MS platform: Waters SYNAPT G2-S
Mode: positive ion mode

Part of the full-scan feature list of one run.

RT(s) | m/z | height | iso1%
390 | 274.878 | 1.5e2 | -
391 | 172.943 | 1.5e2 | -
391 | 183.194 | 1.4e2 | -
391 | 286.889 | 1.3e2 | -
391 | 157.083 | 1.3e2 | -
391 | 294.918 | 1.0e2 | -
391 | 239.161 | 9.2e1 | -
392 | 141.071 | 1.6e2 | -
392 | 172.976 | 1.3e2 | -
392 | 192.982 | 1.2e2 | -
392 | 164.915 | 1.1e2 | -
392 | 258.951 | 1.1e2 | -
393 | 216.928 | 1.4e2 | -
393 | 270.917 | 1.2e2 | -
393 | 122.973 | 1.0e2 | -
393 | 166.929 | 9.0e1 | -
393 | 175.952 | 8.3e1 | -
393 | 245.078 | 7.8e1 | -
394 | 146.994 | 1.1e2 | -
394 | 133.101 | 1.1e2 | -
394 | 203.106 | 9.4e1 | -
394 | 302.891 | 7.9e1 | -
395 | 152.930 | 1.7e2 | -
395 | 116.932 | 1.6e2 | -
395 | 146.905 | 1.2e2 | -
395 | 319.085 | 1.2e2 | -
395 | 242.923 | 1.1e2 | -
395 | 175.131 | 9.8e1 | -
395 | 233.073 | 9.8e1 | -
395 | 264.872 | 7.6e1 | -
396 | 193.930 | 2.2e2 | -
396 | 220.937 | 1.7e2 | -
396 | 198.916 | 1.6e2 | -
396 | 230.870 | 1.3e2 | -
396 | 226.926 | 9.7e1 | -
396 | 156.890 | 9.4e1 | -
396 | 258.884 | 8.9e1 | -
396 | 213.921 | 7.8e1 | -
397 | 280.871 | 1.8e2 | -
397 | 248.955 | 1.6e2 | -
397 | 250.963 | 1.6e2 | -
397 | 318.868 | 1.4e2 | -
397 | 185.029 | 1.2e2 | -
397 | 213.890 | 1.1e2 | -
397 | 258.904 | 1.1e2 | -
397 | 163.114 | 1.1e2 | -
397 | 256.888 | 1.0e2 | -
399 | 248.899 | 2.1e2 | -
399 | 265.131 | 1.6e2 | -
399 | 365.104 | 1.6e2 | -
400 | 213.160 | 1.8e2 | -
400 | 279.158 | 1.6e2 | -
400 | 220.112 | 1.5e2 | -
400 | 212.947 | 1.2e2 | -
400 | 150.991 | 1.2e2 | -
400 | 265.252 | 9.2e1 | -
401 | 190.986 | 2.3e2 | -
401 | 191.084 | 2.0e2 | -
401 | 108.958 | 1.4e2 | -
401 | 118.967 | 1.2e2 | -
401 | 210.954 | 1.2e2 | -
401 | 132.980 | 1.2e2 | -
401 | 214.896 | 1.1e2 | -
401 | 230.948 | 9.8e1 | -
401 | 239.162 | 9.0e1 | -
402 | 137.964 | 1.7e2 | -
402 | 179.910 | 1.6e2 | -
402 | 224.928 | 1.1e2 | -
402 | 430.243 | 1.1e2 | -
402 | 211.938 | 9.7e1 | -
402 | 154.977 | 9.3e1 | -
402 | 246.111 | 8.7e1 | -
403 | 140.962 | 2.0e2 | -
403 | 218.868 | 1.9e2 | -
403 | 256.895 | 1.2e2 | -
403 | 258.891 | 8.2e1 | -
404 | 192.940 | 2.3e2 | -
404 | 154.930 | 2.2e2 | -
404 | 121.065 | 1.5e2 | -
404 | 274.880 | 1.4e2 | -
404 | 423.129 | 1.0e2 | -
404 | 240.887 | 1.0e2 | -
404 | 198.929 | 9.9e1 | -
404 | 248.940 | 9.9e1 | -
405 | 230.930 | 1.3e2 | -
405 | 203.106 | 9.4e1 | -
406 | 176.948 | 1.2e2 | -
406 | 274.899 | 1.2e2 | -
408 | 164.930 | 1.4e2 | -
408 | 185.005 | 1.3e2 | -
408 | 117.946 | 1.2e2 | -
408 | 250.919 | 1.0e2 | -
408 | 212.930 | 8.7e1 | -
408 | 179.125 | 7.7e1 | -
409 | 414.266 | 1.7e2 | -
409 | 210.950 | 1.6e2 | -
409 | 184.993 | 1.4e2 | -
409 | 158.976 | 1.3e2 | -
409 | 213.932 | 1.1e2 | -
409 | 272.928 | 1.1e2 | -
409 | 163.907 | 9.2e1 | -
410 | 217.120 | 1.4e2 | -
410 | 262.860 | 1.4e2 | -
410 | 141.935 | 1.3e2 | -
410 | 276.896 | 1.3e2 | -
410 | 230.869 | 1.2e2 | -
410 | 208.956 | 1.1e2 | -
410 | 102.948 | 1.1e2 | -
410 | 245.076 | 1.0e2 | -
410 | 230.954 | 9.9e1 | -
410 | 141.073 | 9.1e1 | -
411 | 188.130 | 1.3e2 | -
411 | 283.226 | 1.0e2 | -
411 | 205.934 | 9.2e1 | -
411 | 139.050 | 7.8e1 | -
412 | 227.176 | 1.7e2 | -
412 | 153.003 | 1.1e2 | -
412 | 190.872 | 1.1e2 | -
412 | 150.026 | 1.0e2 | -
412 | 211.916 | 8.0e1 | -
412 | 187.001 | 7.5e1 | -
413 | 274.889 | 1.2e2 | -
413 | 226.926 | 1.2e2 | -
413 | 136.921 | 1.0e2 | -
413 | 226.875 | 9.4e1 | -
413 | 192.910 | 8.3e1 | -
414 | 140.965 | 2.1e2 | -
414 | 230.957 | 1.7e2 | -
414 | 264.912 | 1.7e2 | -
414 | 176.983 | 1.3e2 | -
414 | 336.878 | 1.3e2 | -
414 | 220.906 | 1.1e2 | -
414 | 246.110 | 9.1e1 | -
415 | 248.898 | 1.4e2 | -
415 | 242.922 | 1.3e2 | -
415 | 210.971 | 1.2e2 | -
415 | 288.925 | 1.1e2 | -
415 | 308.897 | 1.0e2 | -
415 | 221.163 | 1.0e2 | -
416 | 173.133 | 2.0e2 | -
416 | 156.077 | 1.4e2 | -
416 | 146.996 | 1.3e2 | -
416 | 150.991 | 1.2e2 | -
416 | 180.110 | 8.6e1 | -
416 | 195.099 | 8.4e1 | -
417 | 272.876 | 2.0e2 | -
417 | 182.961 | 1.5e2 | -
417 | 290.888 | 1.2e2 | -
417 | 160.917 | 1.2e2 | -
417 | 217.119 | 1.0e2 | -
417 | 113.133 | 9.8e1 | -
417 | 218.961 | 8.0e1 | -
417 | 154.996 | 7.8e1 | -
417 | 234.933 | 7.8e1 | -
418 | 158.972 | 2.1e2 | -
418 | 188.924 | 1.7e2 | -
418 | 153.003 | 1.5e2 | -
418 | 177.912 | 1.2e2 | -
418 | 272.932 | 1.2e2 | -
418 | 192.981 | 1.2e2 | -
418 | 153.952 | 1.2e2 | -
418 | 167.928 | 1.1e2 | -
418 | 268.922 | 9.6e1 | -
418 | 176.970 | 8.8e1 | -
419 | 254.868 | 1.7e2 | -
419 | 258.899 | 1.5e2 | -
419 | 136.952 | 1.1e2 | -
419 | 174.933 | 9.2e1 | -
419 | 284.894 | 9.0e1 | -
419 | 213.919 | 7.6e1 | -
420 | 215.932 | 1.0e2 | -
420 | 250.915 | 1.0e2 | -
420 | 141.070 | 9.7e1 | -
420 | 198.911 | 9.1e1 | -
422 | 213.160 | 2.3e2 | -
422 | 160.120 | 1.7e2 | -
422 | 153.066 | 1.5e2 | -
422 | 175.130 | 1.4e2 | -
422 | 114.092 | 1.3e2 | -
422 | 256.263 | 1.3e2 | -
422 | 271.243 | 1.2e2 | -
422 | 266.998 | 1.2e2 | -
422 | 167.035 | 1.1e2 | -
422 | 147.080 | 1.0e2 | -
424 | 220.059 | 1.1e2 | -
424 | 278.887 | 7.9e1 | -
424 | 233.099 | 7.8e1 | -
424 | 226.159 | 7.5e1 | -
425 | 150.968 | 1.4e2 | -
426 | 272.879 | 2.2e2 | -
426 | 218.869 | 1.5e2 | -
426 | 116.965 | 1.3e2 | -
426 | 194.908 | 1.1e2 | -
426 | 179.916 | 8.9e1 | -
427 | 132.980 | 1.9e2 | -
427 | 209.011 | 1.3e2 | -
427 | 274.898 | 1.2e2 | -
427 | 195.117 | 1.2e2 | -
427 | 134.974 | 1.0e2 | -
427 | 174.933 | 8.9e1 | -
